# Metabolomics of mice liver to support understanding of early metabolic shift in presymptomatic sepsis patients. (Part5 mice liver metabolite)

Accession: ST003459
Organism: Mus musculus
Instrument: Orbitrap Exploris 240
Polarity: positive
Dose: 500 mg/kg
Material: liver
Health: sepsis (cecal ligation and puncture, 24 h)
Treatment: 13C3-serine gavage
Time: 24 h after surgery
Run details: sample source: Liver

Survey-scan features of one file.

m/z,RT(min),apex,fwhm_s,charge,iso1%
331.163,6.91,6.6e5,3,-,-
478.264,6.91,5.8e5,4,-,-
395.226,6.91,5.3e5,3,-,-
858.699,6.91,4.1e5,5,-,-
636.690,6.91,3.8e5,3,-,-
819.959,6.91,3.3e5,4,-,-
679.381,6.91,3.1e5,3,-,-
828.268,6.91,3.0e5,6,-,-
146.118,6.92,1.9e6,3,-,-
362.211,6.92,1.5e6,3,-,-
556.758,6.92,1.3e6,3,2,58
550.316,6.92,7.0e5,3,-,-
696.436,6.92,5.6e5,3,-,-
72.081,6.92,4.5e5,5,-,-
384.193,6.92,4.4e5,4,-,-
392.221,6.92,4.3e5,3,-,-
790.417,6.92,3.1e5,8,-,-
589.068,6.92,3.0e5,3,-,-
836.462,6.92,3.0e5,5,-,-
863.764,6.93,1.4e6,3,-,-
619.577,6.93,1.2e6,3,-,-
831.461,6.93,1.1e6,2,3,112
725.635,6.93,8.4e5,3,2,69
690.381,6.93,7.3e5,3,-,-
359.135,6.93,7.3e5,3,-,-
562.838,6.93,7.0e5,3,-,-
619.327,6.93,6.5e5,3,-,-
463.726,6.93,6.5e5,3,-,-
725.385,6.93,5.2e5,3,-,-
421.243,6.93,5.2e5,3,-,-
624.350,6.93,4.8e5,3,-,-
826.434,6.93,3.7e5,9,-,-
354.200,6.93,3.1e5,4,-,-
239.149,6.93,2.1e5,14,-,-
360.213,6.95,1.9e6,3,-,-
399.260,6.95,1.7e6,3,-,-
808.963,6.95,1.7e6,2,2,70
539.645,6.95,1.3e6,2,3,84
530.301,6.95,1.3e6,3,-,-
586.322,6.95,1.1e6,2,-,-
760.449,6.95,1.1e6,2,-,-
662.855,6.95,1.0e6,3,2,96
343.165,6.95,9.2e5,5,-,-
812.425,6.95,9.2e5,3,3,104
435.260,6.95,9.1e5,4,-,-
332.218,6.95,8.7e5,5,-,-
276.181,6.95,8.7e5,3,-,-
661.877,6.95,8.6e5,3,-,-
507.302,6.95,8.2e5,2,-,-
747.807,6.95,8.2e5,3,-,-
878.478,6.95,7.7e5,7,2,92
735.159,6.95,7.1e5,2,-,-
640.089,6.95,6.3e5,3,-,-
747.412,6.95,6.1e5,3,-,-
734.910,6.95,5.9e5,3,2,70
853.116,6.95,5.5e5,3,3,94
408.249,6.95,4.0e5,6,-,-
699.657,6.95,3.8e5,3,-,-
825.432,6.95,3.6e5,5,-,-
934.754,6.95,3.3e5,3,-,-
835.464,6.95,2.8e5,3,-,-
457.242,6.95,2.6e5,3,-,-
764.556,6.95,2.6e5,5,-,-
593.682,6.96,1.6e6,3,3,93
768.952,6.96,1.3e6,3,2,64
380.218,6.96,5.7e5,3,-,-
301.152,6.97,1.6e6,3,-,-
798.164,6.97,1.3e6,3,1,72
933.288,6.97,1.3e6,2,-,-
771.155,6.97,1.3e6,3,2,56
180.102,6.97,1.2e6,3,-,-
933.584,6.97,1.1e6,2,-,-
933.465,6.97,1.0e6,3,-,-
435.207,6.97,8.9e5,3,-,-
933.405,6.97,8.3e5,3,-,-
374.229,6.97,7.7e5,7,-,-
752.744,6.97,6.5e5,3,-,-
770.907,6.97,5.9e5,3,-,-
639.134,6.97,5.4e5,4,-,-
689.016,6.97,4.6e5,3,3,86
753.076,6.97,3.5e5,5,-,-
639.334,6.97,2.7e5,3,-,-
440.266,6.98,1.2e6,3,-,-
771.407,6.98,1.0e6,3,-,-
933.348,6.98,8.9e5,3,-,-
696.647,6.98,7.4e5,3,-,-
536.338,6.98,7.2e5,3,-,-
368.216,6.98,7.1e5,3,-,-
372.190,6.98,7.1e5,4,-,-
514.324,6.98,6.9e5,3,-,-
401.262,6.98,5.1e5,3,-,-
696.396,6.98,4.6e5,3,-,-
366.203,6.98,3.2e5,5,-,-
847.085,6.98,2.5e5,4,-,-
902.110,6.99,1.8e6,3,-,-
902.020,6.99,1.7e6,3,-,-
350.208,6.99,1.5e6,3,-,-
902.201,6.99,1.3e6,3,-,-
708.732,6.99,1.0e6,3,-,-
320.207,6.99,9.5e5,3,-,-
415.292,6.99,9.3e5,5,-,-
763.786,6.99,8.5e5,3,-,-
827.268,6.99,8.0e5,3,-,-
197.117,6.99,5.0e5,3,-,-
807.482,6.99,4.9e5,3,-,-
765.093,6.99,4.7e5,3,-,-
828.516,6.99,4.5e5,3,-,-
965.564,6.99,3.4e5,3,-,-
437.274,6.99,3.1e5,5,-,-
763.172,7.00,2.0e6,3,-,-
823.795,7.00,1.9e6,3,3,138
366.236,7.00,1.9e6,4,1,20
901.929,7.00,1.8e6,3,-,-
618.888,7.00,1.7e6,3,2,66
537.838,7.00,1.7e6,3,2,69
901.837,7.00,1.6e6,3,-,-
827.185,7.00,1.6e6,3,-,-
709.017,7.00,1.4e6,3,-,-
763.633,7.00,1.4e6,4,-,-
901.747,7.00,1.4e6,3,-,-
708.946,7.00,1.3e6,3,-,-
708.803,7.00,1.3e6,3,-,-
826.603,7.00,1.2e6,3,-,-
763.709,7.00,1.2e6,3,-,-
724.673,7.00,1.1e6,3,-,-
708.873,7.00,1.1e6,5,-,-
724.425,7.00,9.9e5,3,2,56
902.290,7.00,9.9e5,3,-,-
665.375,7.00,9.7e5,3,3,109
902.383,7.00,7.6e5,3,-,-
213.160,7.00,7.1e5,4,-,-
724.172,7.00,6.9e5,3,-,-
901.657,7.00,6.6e5,3,-,-
763.018,7.00,6.4e5,3,-,-
765.017,7.00,6.1e5,3,-,-
767.706,7.00,5.8e5,3,-,-
708.661,7.00,5.7e5,3,2,136
826.518,7.00,5.6e5,3,-,-
506.296,7.00,5.3e5,3,-,-
767.550,7.00,4.8e5,3,-,-
704.403,7.00,4.2e5,3,2,75
557.283,7.00,4.2e5,3,2,41
766.398,7.00,3.7e5,5,1,78
710.370,7.00,2.9e5,5,-,-
570.847,7.01,1.3e6,3,2,65
753.406,7.01,1.1e6,3,2,46
417.250,7.01,8.5e5,3,-,-
802.812,7.01,7.9e5,3,-,-
753.737,7.01,6.7e5,2,-,-
522.792,7.01,6.4e5,3,3,81
423.275,7.01,5.8e5,3,-,-
783.805,7.01,5.3e5,3,-,-
761.899,7.01,4.2e5,3,2,87
724.542,7.01,4.2e5,4,-,-
764.942,7.01,3.2e5,7,-,-
783.434,7.02,1.8e6,4,1,57
627.551,7.02,1.6e6,4,-,-
626.949,7.02,1.5e6,3,1,31
442.255,7.02,1.0e6,3,-,-
390.740,7.02,9.9e5,3,-,-
627.751,7.02,9.1e5,3,-,-
756.451,7.02,5.4e5,2,-,-
753.655,7.02,4.9e5,3,-,-
801.411,7.02,4.1e5,3,-,-
522.625,7.02,4.0e5,3,-,-
317.125,7.02,3.9e5,5,-,-
789.183,7.02,3.7e5,3,-,-
626.392,7.02,3.4e5,3,-,-
523.293,7.02,2.3e5,3,-,-
163.977,7.02,2.1e5,9,-,-
629.953,7.03,1.7e6,4,-,-
630.354,7.03,1.4e6,4,-,-
509.074,7.03,1.3e6,3,-,-
509.274,7.03,1.1e6,3,-,-
508.873,7.03,1.0e6,3,-,-
299.140,7.03,6.7e5,3,-,-
509.474,7.03,6.5e5,3,-,-
630.554,7.03,6.1e5,4,-,-
778.433,7.03,5.9e5,4,3,119
486.771,7.03,5.6e5,3,-,-
564.311,7.03,5.6e5,3,-,-
445.288,7.03,5.5e5,3,-,-
675.381,7.03,5.3e5,4,-,-
789.429,7.03,4.4e5,5,-,-
441.308,7.03,4.4e5,4,-,-
524.961,7.03,3.9e5,3,3,129
88.076,7.03,3.0e5,173,-,-
797.415,7.03,2.9e5,4,-,-
630.153,7.04,1.8e6,4,-,-
786.940,7.04,1.4e6,3,2,130
629.752,7.04,1.0e6,3,1,29
694.357,7.04,1.0e6,3,-,-
525.128,7.04,4.9e5,3,-,-
399.212,7.04,2.8e5,3,-,-
183.102,7.04,2.2e5,3,-,-
593.087,7.05,8.0e5,3,-,-
790.448,7.05,7.9e5,3,-,-
552.301,7.05,7.2e5,2,-,-
203.121,7.05,6.7e5,3,-,-
735.742,7.05,5.7e5,3,-,-
378.239,7.05,5.3e5,6,-,-
706.892,7.05,3.3e5,3,-,-
785.418,7.05,2.6e5,5,-,-
141.091,7.05,2.1e5,3,-,-
582.335,7.07,1.8e6,3,2,64
346.234,7.07,1.3e6,3,-,-
708.360,7.07,1.3e6,3,3,101
676.880,7.07,9.2e5,3,2,63
676.630,7.07,7.0e5,3,2,112
467.302,7.07,6.0e5,3,-,-
697.414,7.07,5.9e5,3,2,68
604.369,7.07,4.3e5,3,-,-
471.258,7.07,3.6e5,3,-,-
325.222,7.07,3.3e5,4,-,-
400.221,7.07,2.2e5,3,-,-
658.792,7.08,1.8e6,3,-,-
311.142,7.08,1.6e6,3,-,-
398.208,7.08,1.3e6,5,-,-
769.426,7.08,1.2e6,6,-,-
449.276,7.08,9.9e5,5,1,28
856.451,7.08,7.9e5,3,-,-
366.203,7.08,7.6e5,3,-,-
782.443,7.08,4.9e5,3,-,-
845.767,7.08,4.6e5,3,-,-
939.963,7.08,4.1e5,3,-,-
856.785,7.08,3.6e5,3,-,-
707.888,7.08,3.1e5,3,-,-
751.407,7.08,2.3e5,10,-,-
846.066,7.09,1.5e6,3,-,-
845.965,7.09,1.5e6,3,-,-
769.244,7.09,1.4e6,3,-,-
506.830,7.09,1.4e6,3,-,-
633.232,7.09,1.3e6,3,-,-
846.166,7.09,1.1e6,3,-,-
769.152,7.09,1.0e6,4,-,-
769.059,7.09,1.0e6,3,-,-
611.250,7.09,1.0e6,3,-,-
769.335,7.09,9.3e5,3,1,30
705.224,7.09,9.3e5,3,-,-
654.730,7.09,9.2e5,4,3,106
834.100,7.09,8.8e5,3,3,110
489.315,7.09,7.4e5,3,-,-
845.868,7.09,7.4e5,3,2,112
828.231,7.09,6.7e5,3,-,-
664.331,7.09,6.7e5,3,2,64
846.466,7.09,6.4e5,5,-,-
417.250,7.09,6.3e5,3,-,-
705.391,7.09,6.2e5,4,-,-
770.608,7.09,5.0e5,4,-,-
840.243,7.09,4.7e5,3,-,-
830.454,7.09,4.5e5,10,-,-
769.606,7.09,4.3e5,4,-,-
940.069,7.09,4.1e5,3,-,-
718.719,7.09,3.9e5,6,3,127
796.426,7.09,3.9e5,6,-,-
350.207,7.09,3.5e5,3,-,-
759.422,7.09,3.4e5,5,-,-
939.849,7.09,3.2e5,3,-,-
785.919,7.09,2.8e5,3,2,119
841.457,7.09,2.4e5,5,-,-
859.464,7.09,2.1e5,5,-,-
846.265,7.10,1.1e6,3,-,-
684.131,7.10,1.1e6,3,-,-
380.218,7.10,9.9e5,3,-,-
517.396,7.10,9.4e5,3,-,-
663.884,7.10,8.5e5,3,-,-
684.383,7.10,8.3e5,2,-,-
769.517,7.10,8.2e5,4,1,45
827.433,7.10,7.9e5,3,2,74
86.096,7.10,7.8e5,5,-,-
870.466,7.10,6.2e5,3,-,-
511.328,7.10,6.0e5,3,-,-
88.022,7.10,5.7e5,3,-,-
705.139,7.10,5.5e5,3,-,-
856.062,7.10,5.0e5,3,-,-
812.948,7.10,3.6e5,6,-,-
770.883,7.10,3.5e5,3,-,-
770.702,7.10,3.4e5,3,-,-
185.117,7.10,2.3e5,5,-,-
566.299,7.11,1.6e6,3,-,-
241.204,7.11,1.6e6,3,-,-
709.434,7.11,7.0e5,3,-,-
824.963,7.11,4.8e5,3,-,-
784.941,7.11,4.7e5,3,-,-
167.107,7.11,3.4e5,15,-,-
824.713,7.11,3.2e5,3,2,147
843.917,7.11,2.6e5,3,-,-
698.908,7.12,1.7e6,3,2,74
861.111,7.12,1.6e6,3,-,-
718.095,7.12,1.5e6,3,-,-
861.312,7.12,1.4e6,3,-,-
860.910,7.12,1.1e6,3,-,-
466.274,7.12,8.9e5,3,3,91
146.118,7.12,8.5e5,5,-,-
758.275,7.12,7.2e5,3,-,-
615.511,7.12,6.2e5,3,-,-
764.401,7.12,6.0e5,3,-,-
909.726,7.12,4.3e5,3,-,-
667.032,7.12,3.7e5,3,-,-
593.329,7.13,1.7e6,3,-,-
717.427,7.13,1.1e6,3,-,-
821.708,7.13,9.2e5,3,-,-
861.713,7.13,7.1e5,4,-,-
758.108,7.13,5.9e5,3,-,-
429.307,7.13,3.4e5,3,-,-
752.400,7.13,2.8e5,5,-,-
159.065,7.14,1.9e6,4,-,-
807.201,7.14,1.1e6,3,-,-
807.457,7.14,7.0e5,3,-,-
844.796,7.14,6.8e5,3,-,-
677.766,7.14,5.6e5,3,-,-
844.206,7.15,1.4e6,3,-,-
844.080,7.15,1.2e6,3,-,-
765.080,7.15,8.4e5,4,-,-
688.471,7.15,7.9e5,3,-,-
332.197,7.15,7.6e5,3,-,-
843.957,7.15,7.4e5,4,-,-
688.271,7.15,6.2e5,3,-,-
752.848,7.15,5.0e5,5,-,-
740.554,7.15,4.9e5,3,-,-
675.968,7.15,4.8e5,3,-,-
863.810,7.15,4.6e5,3,-,-
724.542,7.15,3.7e5,3,-,-
107.085,7.15,3.1e5,10,-,-
753.184,7.15,2.6e5,3,-,-
169.122,7.15,2.5e5,3,-,-
675.367,7.17,1.8e6,3,2,48
750.740,7.17,1.7e6,4,-,-
675.667,7.17,1.5e6,4,-,-
750.852,7.17,1.4e6,3,-,-
750.183,7.17,1.3e6,3,-,-
764.745,7.17,1.3e6,3,-,-
844.333,7.17,1.2e6,3,-,-
227.175,7.17,1.2e6,3,-,-
675.266,7.17,1.2e6,4,2,131
688.370,7.17,9.3e5,3,-,-
806.313,7.17,9.3e5,4,-,-
865.806,7.17,9.0e5,3,-,-
764.856,7.17,8.9e5,3,-,-
764.633,7.17,8.7e5,4,3,119
716.499,7.17,8.4e5,3,3,189
645.250,7.17,8.2e5,4,-,-
699.880,7.17,8.2e5,4,-,-
688.571,7.17,7.5e5,3,-,-
455.739,7.17,7.4e5,3,-,-
688.671,7.17,7.2e5,3,-,-
614.060,7.17,7.0e5,3,-,-
896.749,7.17,5.7e5,3,-,-
702.604,7.17,5.6e5,3,-,-
751.074,7.17,5.3e5,3,-,-
577.367,7.17,5.2e5,3,-,-
719.276,7.17,4.6e5,3,-,-
724.401,7.17,4.5e5,3,-,-
766.410,7.17,3.1e5,4,-,-
727.375,7.17,2.6e5,6,-,-
199.180,7.17,2.4e5,11,-,-
378.239,7.18,1.7e6,3,-,-
959.752,7.18,1.5e6,3,-,-
777.310,7.18,1.4e6,3,-,-
806.186,7.18,1.3e6,4,-,-
373.245,7.18,1.2e6,3,-,-
685.970,7.18,1.1e6,3,-,-
524.760,7.18,1.1e6,3,-,-
647.849,7.18,1.1e6,3,-,-
645.149,7.18,1.1e6,3,-,-
777.422,7.18,1.1e6,4,-,-
699.680,7.18,1.1e6,3,-,-
716.611,7.18,1.1e6,4,3,118
717.055,7.18,9.8e5,4,-,-
395.227,7.18,9.6e5,3,-,-
699.781,7.18,8.7e5,3,-,-
777.197,7.18,8.4e5,3,3,99
702.492,7.18,8.3e5,3,-,-
645.350,7.18,7.8e5,4,-,-
777.644,7.18,7.4e5,3,-,-
866.141,7.18,6.5e5,3,-,-
702.380,7.18,6.2e5,3,-,-
614.243,7.18,6.0e5,3,-,-
699.980,7.18,6.0e5,3,-,-
645.049,7.18,5.4e5,3,-,-
645.450,7.18,5.4e5,3,-,-
647.599,7.18,5.1e5,3,-,-
717.388,7.18,4.8e5,3,-,-
808.445,7.18,4.7e5,5,-,-
614.152,7.18,4.4e5,3,-,-
806.811,7.18,4.2e5,3,-,-
191.972,7.18,3.7e5,47,-,-
685.683,7.19,1.8e6,3,-,-
685.396,7.19,1.8e6,3,-,-
733.173,7.19,1.7e6,3,-,-
685.826,7.19,1.7e6,3,-,-
733.062,7.19,1.7e6,3,-,-
959.150,7.19,1.6e6,3,-,-
799.293,7.19,1.3e6,3,1,74
732.950,7.19,1.3e6,3,3,87
824.694,7.19,1.3e6,2,-,-
756.750,7.19,1.2e6,3,3,107
806.439,7.19,1.1e6,3,-,-
659.957,7.19,1.1e6,3,-,-
660.057,7.19,1.0e6,3,-,-
